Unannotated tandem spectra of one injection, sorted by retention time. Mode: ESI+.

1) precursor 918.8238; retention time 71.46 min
619.5706	100
901.9344	70
618.7019	67
605.6658	55
604.5865	49
590.7621	25
589.6396	20
633.7169	17
617.8085	17
603.5880	15

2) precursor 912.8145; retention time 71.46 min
184.0706	100
628.5302	64
95.0845	54
289.2491	53
109.0998	32
290.2519	32
627.5231	31
97.1001	27
656.5610	27
121.0994	26

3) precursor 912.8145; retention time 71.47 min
894.8662	100
628.5767	85
630.6644	37
656.6161	35
627.5834	32
629.5730	20
655.6450	14
631.5737	14
895.8916	13
554.4594	13

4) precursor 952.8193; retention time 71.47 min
605.5945	100
607.6844	65
651.6224	44
935.7169	42
631.7217	8
311.2634	7
905.8197	6
606.7668	5
623.8517	5
894.9767	5

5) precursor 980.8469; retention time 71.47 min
95.0844	100
121.0995	63
109.0998	62
135.1149	49
93.0687	42
107.0841	37
97.1000	31
119.0840	28
123.1152	27
91.0531	25

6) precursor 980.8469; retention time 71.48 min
963.8842	100
681.6258	37
603.5601	13
631.6111	12
653.5383	12
634.6720	9
963.2273	8
945.9119	7
633.8069	5
635.7195	4

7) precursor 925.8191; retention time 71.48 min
184.0703	100
185.0743	12
925.8199	11
95.0849	9
493.5883	8
819.8461	8
467.3705	8
121.0993	8
109.1000	7
127.8997	7

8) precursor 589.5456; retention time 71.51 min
97.0999	100
111.1153	47
95.0843	47
109.0997	30
135.1148	23
121.0994	22
123.1151	14
149.1304	13
265.2484	10
125.1308	10

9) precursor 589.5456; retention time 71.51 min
251.2411	100
265.2329	92
339.4016	39
247.2646	38
515.6034	37
135.0385	36
321.3200	31
149.1829	29
163.1797	27
233.2907	24

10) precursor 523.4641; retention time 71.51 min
523.4636	100
95.0843	53
109.0997	35
123.1151	22
211.2022	19
97.0998	16
239.2329	12
137.1306	12
111.1153	11
151.1459	4

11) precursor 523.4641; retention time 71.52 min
239.2513	100
211.1552	74
221.1949	16
123.1138	15
137.1117	11
165.0978	8
109.1386	7
212.2327	5
505.7516	4
465.8322	2

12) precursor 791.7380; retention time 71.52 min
229.2126	100
257.2436	69
184.0703	55
97.0999	49
111.1152	31
95.0842	15
109.0996	12
535.5005	10
125.1304	8
523.4656	8

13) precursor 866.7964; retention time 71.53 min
313.2482	100
201.1611	30
95.0843	24
215.1762	19
109.0998	18
159.1143	18
131.0836	16
295.2380	14
145.0995	13
173.1301	13

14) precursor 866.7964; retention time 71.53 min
537.5811	100
611.6162	47
627.6629	32
625.5652	21
639.6658	13
313.2052	12
369.3920	12
849.9791	10
563.5294	7
371.2581	7

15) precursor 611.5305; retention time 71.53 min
611.5317	100
97.0999	60
95.0844	42
109.0996	32
313.2477	31
133.0993	31
111.1152	30
356.0663	24
119.0840	24
295.2374	24

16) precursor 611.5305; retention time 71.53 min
369.2598	100
281.2515	48
371.3605	45
307.2557	41
593.8304	33
195.1827	27
333.2944	24
261.0369	22
287.1942	20
111.1507	17

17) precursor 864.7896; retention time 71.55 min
591.5250	100
565.5104	62
577.5098	53
563.4937	40
579.5249	24
95.0843	23
551.4946	21
109.0996	19
123.1152	12
97.0999	12

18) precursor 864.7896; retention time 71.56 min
591.5750	100
565.5579	78
577.5786	64
563.5763	44
551.6180	32
579.5963	28
864.8011	23
847.7554	20
605.5459	10
619.5671	5

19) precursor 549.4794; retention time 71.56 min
549.4794	100
95.0843	82
109.0997	52
97.0999	36
121.0995	31
135.1148	30
123.1151	28
111.1153	18
137.1305	17
211.2023	12

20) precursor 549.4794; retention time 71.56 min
265.2509	100
237.3000	64
239.2650	39
211.2167	29
475.5744	29
219.2430	23
247.3116	21
135.0833	19
321.3155	16
293.3149	14

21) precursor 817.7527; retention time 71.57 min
184.0704	100
97.0999	39
95.0843	25
111.1154	19
109.0998	16
135.1147	12
121.0995	10
185.0743	9
257.2440	8
229.2127	7

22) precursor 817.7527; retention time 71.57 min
561.5172	100
589.6548	68
563.5472	58
535.5603	47
575.5676	31
799.8148	22
549.5556	21
293.2415	8
571.5687	7
743.7224	7

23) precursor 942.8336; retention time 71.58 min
643.5558	100
629.5410	45
95.0843	42
645.5721	37
603.5254	33
109.0997	32
617.5414	30
121.0994	27
615.5253	26
265.2488	23

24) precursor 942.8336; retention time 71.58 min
643.6231	100
925.9626	100
669.7067	69
659.6387	68
645.6913	67
611.5212	53
638.8201	46
924.8677	45
908.0001	39
601.5691	36

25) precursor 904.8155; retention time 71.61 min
605.5411	100
577.5101	51
631.5560	40
603.5253	30
95.0843	23
265.2488	19
109.0997	16
97.0999	12
184.0705	11
123.1152	10

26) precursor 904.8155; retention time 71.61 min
605.6805	100
577.6741	60
603.5804	40
887.8832	19
581.5830	10
665.5529	10
264.2707	10
572.7390	9
635.6929	9
759.6287	8

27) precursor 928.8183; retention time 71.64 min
605.5411	100
627.5249	99
579.5255	84
95.0843	66
655.5563	56
341.3001	54
629.5411	50
109.0998	48
121.0995	44
205.1920	33

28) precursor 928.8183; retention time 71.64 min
911.8191	100
605.5812	60
627.6163	39
579.5847	26
655.6138	21
629.5801	21
607.6354	10
893.7794	7
289.3469	6
341.3328	4

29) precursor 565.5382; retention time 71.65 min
97.0999	100
95.0843	59
109.0997	45
111.1151	29
98.1034	29
123.1152	25
125.1305	12
110.1031	12
121.0997	10
112.1184	10

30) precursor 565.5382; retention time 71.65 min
308.3234	100
309.3720	70
281.3352	43
264.3105	33
307.3472	32
290.2674	27
289.2788	26
291.2867	22
325.3129	21
225.2559	20

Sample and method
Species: Homo sapiens
Instrument: LTQ Orbitrap Velos
Study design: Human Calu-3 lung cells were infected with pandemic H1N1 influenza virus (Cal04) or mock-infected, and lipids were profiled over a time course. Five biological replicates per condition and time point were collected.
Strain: Calu-3
Extract: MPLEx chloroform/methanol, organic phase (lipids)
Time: 36 h
Material: cultured lung cells, lipid extract
Method: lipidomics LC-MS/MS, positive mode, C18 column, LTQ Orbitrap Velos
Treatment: pandemic H1N1 influenza virus (Cal04)
Project: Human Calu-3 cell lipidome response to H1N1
